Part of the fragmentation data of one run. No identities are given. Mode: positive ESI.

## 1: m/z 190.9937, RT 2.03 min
98.9532 ... 113
105.9735 ... 121
130.0911 ... 140
139.9816 ... 396
143.9630 ... 121
144.0022 ... 157
144.9643 ... 174
145.1031 ... 138
145.8321 ... 116
149.9644 ... 224
150.9654 ... 125
152.0899 ... 106
154.9718 ... 104
166.9824 ... 236
167.9786 ... 999
169.0752 ... 162
169.9838 ... 125
181.1228 ... 111

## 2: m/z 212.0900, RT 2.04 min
82.0291 ... 594
121.0784 ... 368
125.9839 ... 999
129.0484 ... 594
130.0895 ... 434
130.9640 ... 509
141.9709 ... 452
143.9969 ... 368
160.0474 ... 575
168.9511 ... 462
177.1049 ... 443
179.9634 ... 452
182.9818 ... 415
188.9820 ... 434
193.9502 ... 415
194.9594 ... 509
195.1260 ... 622
212.0930 ... 339

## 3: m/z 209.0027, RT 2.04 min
144.0012 ... 504
149.9667 ... 452
150.9373 ... 226
164.9846 ... 417
166.9645 ... 391
167.9834 ... 547
168.0453 ... 356
168.1406 ... 200
175.0998 ... 513
176.9806 ... 556
184.0726 ... 43
184.1239 ... 617
184.9963 ... 313
185.9881 ... 999
186.9892 ... 443
195.8070 ... 43
196.0436 ... 408

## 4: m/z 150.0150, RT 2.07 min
84.9558 ... 392
89.0578 ... 383
92.0299 ... 570
115.0217 ... 458
116.9273 ... 448
128.0087 ... 458
128.0430 ... 551
132.0035 ... 458
135.9432 ... 541
150.0146 ... 999

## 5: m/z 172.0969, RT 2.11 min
87.0449 ... 463
104.0082 ... 637
109.1018 ... 811
114.0913 ... 999
118.9441 ... 550
131.9261 ... 652
144.0014 ... 811
153.0454 ... 883
153.0922 ... 521
157.0011 ... 709
172.0995 ... 608

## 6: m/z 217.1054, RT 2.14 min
87.0450 ... 376
87.0579 ... 104
89.8798 ... 25
101.0590 ... 262
102.0869 ... 25
116.8630 ... 25
125.9864 ... 178
141.9427 ... 213
157.0486 ... 208
157.9693 ... 198
158.0593 ... 232
174.9476 ... 237
174.9975 ... 396
181.0161 ... 45
194.9422 ... 326
214.0873 ... 257
217.1020 ... 999

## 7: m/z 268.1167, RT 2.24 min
166.0053 ... 451
172.0994 ... 430
179.0021 ... 505
186.1143 ... 870
186.8672 ... 559
187.1173 ... 473
198.9356 ... 516
203.0282 ... 505
205.2011 ... 559
211.0985 ... 505
212.0760 ... 698
219.0729 ... 462
227.9360 ... 494
239.1436 ... 827
243.0177 ... 494
243.9950 ... 516
250.0885 ... 559
268.1162 ... 999

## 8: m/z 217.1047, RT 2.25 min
103.0532 ... 18
125.9883 ... 193
134.8905 ... 76
137.0838 ... 240
145.1199 ... 18
154.0874 ... 84
158.0792 ... 138
162.0026 ... 185
164.1302 ... 160
166.9851 ... 65
167.0108 ... 222
176.9309 ... 167
186.9242 ... 149
192.9492 ... 222
193.0072 ... 98
194.9433 ... 153
200.9538 ... 225
217.1066 ... 999

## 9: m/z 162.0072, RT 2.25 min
80.9451 ... 407
101.0608 ... 509
102.0586 ... 240
120.9756 ... 416
121.9718 ... 740
122.0209 ... 324
125.9847 ... 620
130.0532 ... 509
137.9888 ... 592
138.9923 ... 490
139.9789 ... 435
143.9964 ... 342
149.9740 ... 416
151.0619 ... 462
156.9935 ... 370
159.0579 ... 472
160.0725 ... 999
162.0099 ... 407

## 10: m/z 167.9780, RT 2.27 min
84.9593 ... 583
101.0287 ... 322
102.9664 ... 261
105.9760 ... 350
108.9376 ... 244
118.9698 ... 322
119.0371 ... 178
121.9682 ... 311
125.9905 ... 189
126.8982 ... 333
126.9504 ... 294
144.0028 ... 355
144.9617 ... 278
149.0549 ... 233
153.0082 ... 344
154.9746 ... 205
162.0101 ... 305
167.9780 ... 999

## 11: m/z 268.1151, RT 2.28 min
84.9594 ... 243
95.0836 ... 119
101.0607 ... 203
135.1122 ... 209
165.0892 ... 254
172.1008 ... 209
173.0954 ... 237
186.1110 ... 395
187.1169 ... 215
188.0237 ... 164
198.8763 ... 220
216.0636 ... 356
253.2166 ... 28
268.1171 ... 999

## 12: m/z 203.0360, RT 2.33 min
84.9576 ... 342
101.9582 ... 401
116.0004 ... 381
126.9521 ... 381
130.0834 ... 256
142.0586 ... 177
143.9977 ... 999
144.1004 ... 263
144.8949 ... 177
145.0038 ... 388
146.1637 ... 131
160.9719 ... 355
162.0076 ... 532
168.9900 ... 296
176.0905 ... 473
178.9988 ... 283
180.0168 ... 243
191.0649 ... 388

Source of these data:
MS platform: maXis
Study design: Skin swabs from Hadza people and from chimpanzees, plus environmental items such as repellents, were profiled by untargeted LC-MS/MS. The design compares skin of different body sites and species against control blanks.
Method: C18 reversed-phase, positive mode, maXis
Run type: blank
Project: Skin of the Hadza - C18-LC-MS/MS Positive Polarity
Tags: food, honey, plants, environment
MassIVE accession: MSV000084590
